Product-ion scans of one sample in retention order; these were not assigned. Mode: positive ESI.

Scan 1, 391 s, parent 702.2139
++++ (above 60% of base peak): 73.0468; 266.9991; 281.0511; 341.0179; 355.0700
+++ (25-60%): 207.0320; 223.0627
++ (5-25%): 147.0654; 149.0444; 324.9848; 342.0193; 356.0686
+ (below 5%): 73.0891; 74.0487; 221.0848; 267.0793; 267.9988; 282.0517; 339.0379; 341.1072; 355.1631

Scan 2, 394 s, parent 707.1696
++++ (above 60% of base peak): 707.1680
++ (5-25%): 55.0551; 101.0696; 136.9875; 283.0529; 608.4745
+ (below 5%): 101.0895; 101.1113; 134.9799; 137.0102; 201.0558; 702.4112; 703.4282

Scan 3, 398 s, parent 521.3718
++++ (above 60% of base peak): 261.1294; 521.3696
+++ (25-60%): 60.0436; 207.0349
++ (5-25%): 60.0683; 284.7065; 518.4858
+ (below 5%): 60.0790; 261.2128

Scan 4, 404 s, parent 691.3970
++++ (above 60% of base peak): 78.0467; 101.0709; 691.4025
+++ (25-60%): 88.0733; 201.0713
++ (5-25%): 78.0720; 101.0886; 214.7917; 427.3501; 686.9839
+ (below 5%): 78.0894; 101.1047; 101.1226; 201.1391

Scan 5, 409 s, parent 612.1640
++++ (above 60% of base peak): 297.0829
+++ (25-60%): 223.0636; 281.0521; 299.0618; 355.0706; 371.0998; 595.1384; 612.1625
++ (5-25%): 281.0914; 298.0891; 373.0781
+ (below 5%): 102.0883; 186.2223; 207.0315; 297.1690; 301.8813; 307.6948; 308.2465; 364.7667; 371.6859; 372.1025; 596.1423

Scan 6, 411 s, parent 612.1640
++++ (above 60% of base peak): 281.0515; 355.0704
+++ (25-60%): 223.0632; 297.0837; 299.0594; 371.1013; 612.1566
++ (5-25%): 223.2349; 297.1725; 297.2502; 298.1849; 300.0632; 356.7718; 371.1695; 373.0771; 404.7519; 595.1354; 595.2813; 596.1262
+ (below 5%): 281.1319; 299.1413; 355.1418; 355.2721; 415.2540; 595.7103

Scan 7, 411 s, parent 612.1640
++++ (above 60% of base peak): 281.0501
+++ (25-60%): 223.0630; 297.0838; 355.0680
++ (5-25%): 186.2203; 280.0098; 371.1023
+ (below 5%): 223.1172; 281.1260; 297.2359; 299.0577; 355.3568; 355.3827; 369.7975; 370.8965; 371.2227; 372.8160; 504.0623; 537.0459; 577.8740

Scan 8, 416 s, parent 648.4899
++++ (above 60% of base peak): 648.4906
++ (5-25%): 406.7732; 560.4005; 630.4765; 631.4854
+ (below 5%): 106.1016; 199.0531; 223.1317; 304.2371; 394.2629; 406.8219; 408.2798; 479.3617; 493.3548; 507.3621; 508.3654; 518.3915; 519.4057; 519.8878; 520.0018; 520.5421; 520.6172; 529.3825; 530.5398; 536.4058; 548.3973; 559.7610; 560.9180; 561.0938; 561.4045; 561.5938; 588.4726; 602.3734; 613.4704; 631.4290; 644.8801

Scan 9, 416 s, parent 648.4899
++++ (above 60% of base peak): 560.4014; 648.4898
+++ (25-60%): 508.3668; 519.3990; 630.4796
++ (5-25%): 138.0273; 198.0490; 211.0588; 223.1304; 224.1373; 247.1651; 334.2491; 336.2255; 394.2674; 395.2729; 478.3553; 516.3722; 518.3969; 530.3859; 532.4042; 548.4037; 559.3997; 574.4088; 631.4891
+ (below 5%): 104.1265; 271.1979; 318.2089; 436.3130; 520.0530; 520.2917; 520.3993; 532.4509; 535.3896; 561.3939; 573.4146; 630.6208

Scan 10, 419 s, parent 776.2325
++++ (above 60% of base peak): 776.2327
+++ (25-60%): 355.0667; 371.1020; 445.1220; 503.1081; 741.1930
++ (5-25%): 223.0642; 281.0527; 297.0797; 315.0932; 355.0331; 389.1106; 429.0954; 519.1367
+ (below 5%): 221.2408; 355.2803; 355.7150; 369.8399; 370.7101; 371.2025; 371.2491; 371.2652; 371.3015; 371.3159; 371.3726; 372.0993; 446.2678; 504.1027; 515.6741; 520.1331; 742.0807; 742.1932; 742.2932; 742.3533; 742.7607; 773.1342

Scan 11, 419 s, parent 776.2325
++++ (above 60% of base peak): 355.0690; 371.1022
+++ (25-60%): 281.0515; 429.0875; 445.1187
++ (5-25%): 88.0752; 89.0774; 101.0690; 223.0624; 297.0796; 341.0180; 369.1215; 430.0877; 446.1206; 503.1080; 519.1397
+ (below 5%): 223.0342; 266.9997; 297.7061; 355.1663; 355.3107; 355.6966; 371.0491; 371.4252; 371.9355; 372.0939; 389.1117

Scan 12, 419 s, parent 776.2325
++++ (above 60% of base peak): 355.0688
+++ (25-60%): 266.9993; 281.0509; 341.0162
++ (5-25%): 73.0465; 83.0863; 149.0441; 207.0313; 223.0627; 267.9981; 282.0505; 371.1032
+ (below 5%): 147.0672; 148.0271; 355.1353; 355.1672; 356.0671; 403.4248; 415.0355; 496.3009

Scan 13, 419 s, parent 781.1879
++++ (above 60% of base peak): 781.1891
++ (5-25%): 101.0714; 342.0150; 347.1889; 361.2776
+ (below 5%): 101.1227; 146.0304; 173.0119; 261.2184; 266.9947; 285.6986; 342.0964; 344.0168; 345.0109; 347.2413; 356.6807; 359.0664; 363.9876; 456.3028; 488.8177; 671.1255; 751.6979; 765.1579; 779.0064

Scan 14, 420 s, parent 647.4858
++++ (above 60% of base peak): 519.3666
+++ (25-60%): 518.3964; 647.4857
++ (5-25%): 138.0286; 211.0616; 395.2716; 462.3245; 463.3324; 490.3640; 517.3842; 520.3629; 559.3911; 629.4706; 630.4839
+ (below 5%): 121.1001; 261.2289; 377.1901; 407.2770; 449.3257; 519.4714; 535.3981; 536.5765; 538.0198; 547.3947; 560.3965

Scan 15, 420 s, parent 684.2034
++++ (above 60% of base peak): 429.0882
+++ (25-60%): 355.0698; 684.2037
++ (5-25%): 73.0463; 221.0840; 281.0506; 295.1034; 341.0181; 342.0170; 430.0900
+ (below 5%): 207.0316; 266.9974; 489.0561; 563.0682; 573.4854; 651.1436

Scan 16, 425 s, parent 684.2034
++++ (above 60% of base peak): 73.0463; 341.0185
+++ (25-60%): 147.0654; 207.0314; 221.0842; 281.0526
++ (5-25%): 45.0140; 109.0999; 250.9652; 266.9985; 342.0226; 355.0694; 400.9872; 401.9825; 429.0863
+ (below 5%): 73.0886; 191.0009; 311.2578; 324.9901; 339.0370

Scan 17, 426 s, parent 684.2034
++++ (above 60% of base peak): 73.0460; 341.0179
+++ (25-60%): 147.0642; 207.0311; 221.0847; 266.9987
++ (5-25%): 201.0926; 281.0505; 282.0491; 342.0190; 355.0712; 400.9872; 401.9857
+ (below 5%): 73.0734; 147.0886; 221.1636; 221.7614; 222.0846; 223.0628; 271.1407; 341.1184; 341.2993; 341.4168; 354.3625; 384.9361; 403.2103; 429.0840; 583.5123

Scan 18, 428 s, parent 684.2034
++++ (above 60% of base peak): 429.0886
+++ (25-60%): 341.0182; 355.0710; 684.2027
++ (5-25%): 73.0464; 207.0313; 221.0836; 281.0508; 295.1025; 430.0902
+ (below 5%): 222.2598; 266.9988; 296.1017; 400.9801; 429.1651; 429.8658; 430.7042; 445.1133

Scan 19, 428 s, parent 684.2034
++++ (above 60% of base peak): 73.0464; 221.0839; 341.0182
+++ (25-60%): 207.0304; 266.9985; 324.9852; 355.0706
++ (5-25%): 45.0145; 83.0839; 147.0648; 281.0507; 282.0553; 326.9614; 341.6560; 400.9787
+ (below 5%): 73.0894; 148.0636; 221.1386; 221.1637; 223.7408; 249.1130; 281.2431; 284.3161; 341.0938; 384.9507; 429.0840; 596.2182

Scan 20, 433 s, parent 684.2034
++++ (above 60% of base peak): 684.2036
++ (5-25%): 207.0310; 281.0543; 341.0182; 355.0698; 429.0886
+ (below 5%): 147.0639; 341.9185; 355.1222; 355.1548; 358.6605; 360.3199; 430.0872; 445.1153; 572.4650; 667.1740; 679.8914; 680.0811; 680.2426; 680.9461

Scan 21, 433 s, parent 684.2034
++++ (above 60% of base peak): 341.0183; 429.0886; 684.2026
+++ (25-60%): 221.0840; 355.0717
++ (5-25%): 147.0638; 207.0300; 281.0503; 295.1034; 342.9385; 371.1023; 400.9804; 430.0865; 445.1227; 489.0569; 651.1409; 656.4003
+ (below 5%): 224.0769; 295.1443; 355.1293; 355.2785; 356.2236; 429.1835; 429.3571; 429.5192; 430.1884; 430.2705; 430.4098; 430.9611; 489.0928; 563.0748; 604.4527

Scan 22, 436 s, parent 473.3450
++++ (above 60% of base peak): 473.3483
+++ (25-60%): 138.0644; 297.2042; 305.1587
++ (5-25%): 471.7431
+ (below 5%): 138.0839; 297.2733; 444.7016

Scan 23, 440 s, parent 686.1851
++++ (above 60% of base peak): 355.0713
+++ (25-60%): 281.0522; 371.1024; 686.1827
++ (5-25%): 223.0620; 282.0524; 297.0831; 356.0695; 429.0870; 431.0923
+ (below 5%): 207.0302; 207.0475; 266.9975; 281.1261; 330.8517; 355.1620; 355.7477; 372.0978; 374.9329; 429.3557; 430.0860; 431.1264

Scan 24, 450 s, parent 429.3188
++++ (above 60% of base peak): 261.1313; 429.3245
+ (below 5%): 261.2018

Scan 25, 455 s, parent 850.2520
++++ (above 60% of base peak): 850.2526
+++ (25-60%): 355.0708; 371.1018
++ (5-25%): 167.0543; 186.2208; 187.2227; 223.0656; 281.0501; 329.2320; 341.0174; 355.4142; 429.0862; 445.1195; 463.1260; 503.1034; 519.1561; 520.1320; 577.1302; 682.4448; 768.9381; 782.9281; 815.2144; 815.5203
+ (below 5%): 55.9178; 167.0793; 167.1034; 252.0906; 355.9432; 356.1910; 356.3280; 371.3670; 371.8287; 375.9179; 573.7944; 815.6936

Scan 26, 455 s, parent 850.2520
++++ (above 60% of base peak): 355.0687
+++ (25-60%): 73.0466; 266.9997; 281.0515; 341.0172
++ (5-25%): 103.0398; 147.0633; 207.0301; 221.0855; 223.0640; 297.0792; 341.3878; 356.0689; 371.0993; 415.0371; 429.0855; 766.1830
+ (below 5%): 149.0442; 186.2207; 187.2242; 281.0987; 282.0515; 324.9884; 339.0334; 341.3115; 355.1649; 355.3179; 355.7477

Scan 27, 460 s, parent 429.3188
++++ (above 60% of base peak): 429.3196
++ (5-25%): 73.7154

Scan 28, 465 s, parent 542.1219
++++ (above 60% of base peak): 542.1212
+++ (25-60%): 45.0329; 176.0966
++ (5-25%): 147.0636; 237.2957
+ (below 5%): 45.0661; 180.9051

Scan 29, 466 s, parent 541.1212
++++ (above 60% of base peak): 45.0331; 541.1223
+++ (25-60%): 325.7874
++ (5-25%): 225.0603
+ (below 5%): 45.0583

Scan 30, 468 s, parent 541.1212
++++ (above 60% of base peak): 541.1220
++ (5-25%): 45.0319; 89.0597; 148.0367; 186.2187; 369.1284
+ (below 5%): 148.0623

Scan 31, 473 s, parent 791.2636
++++ (above 60% of base peak): 791.2643
+ (below 5%): 60.0460; 282.0542; 307.1602; 374.0991; 511.2875; 557.7668; 574.4155; 574.8843; 651.9787; 781.8004

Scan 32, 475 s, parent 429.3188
++++ (above 60% of base peak): 221.1277
+++ (25-60%): 275.7576

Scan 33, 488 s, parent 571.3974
++++ (above 60% of base peak): 87.0451; 571.3955
+++ (25-60%): 45.0326
++ (5-25%): 550.3649

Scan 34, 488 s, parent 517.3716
++++ (above 60% of base peak): 517.3712
++ (5-25%): 60.0425; 67.0141; 186.2193; 349.1856
+ (below 5%): 67.0467; 67.0527; 172.9425; 349.2242; 349.2662

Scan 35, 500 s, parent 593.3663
++++ (above 60% of base peak): 547.3615
+++ (25-60%): 319.2239
++ (5-25%): 79.0146; 103.0853; 320.0739; 337.2686; 338.2739; 365.1983; 459.2707; 473.3207; 474.7404; 501.3513; 530.3652; 544.8746; 548.3643
+ (below 5%): 60.0419; 195.0996; 211.0908; 337.2867; 364.2890; 470.5067; 485.3548; 508.3636; 529.3452; 531.5989; 547.6036; 547.8709; 548.5403; 549.7078

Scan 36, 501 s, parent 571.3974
++++ (above 60% of base peak): 81.0713; 235.1314; 291.1574
+++ (25-60%): 45.0322; 89.0574; 177.1252; 571.3895
++ (5-25%): 81.1110; 186.2247; 235.1613; 263.8498
+ (below 5%): 235.2143; 291.2182

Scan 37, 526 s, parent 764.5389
++++ (above 60% of base peak): 102.0913
+++ (25-60%): 60.0442; 764.5388
++ (5-25%): 101.0709

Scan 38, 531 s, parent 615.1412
++++ (above 60% of base peak): 615.1382
++ (5-25%): 45.0319; 73.0458; 81.0338; 89.0608; 134.9809; 147.0643; 152.0620; 357.0748; 360.0614; 404.1674
+ (below 5%): 74.0452; 75.0418; 81.0812; 89.0849; 147.0959; 262.9780; 268.0090; 269.9978; 328.9805; 488.2813

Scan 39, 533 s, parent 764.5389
++++ (above 60% of base peak): 60.0441; 102.0913
++ (5-25%): 101.0718
+ (below 5%): 43.0178; 60.0748; 102.1398; 103.0926; 426.3266

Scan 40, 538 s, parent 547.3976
++++ (above 60% of base peak): 547.3911
++ (5-25%): 293.3304; 487.9629

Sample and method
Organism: Thapsia garganica
Preparation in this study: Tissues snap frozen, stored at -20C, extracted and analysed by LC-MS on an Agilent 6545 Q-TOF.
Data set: Thapsia Chemical Defense
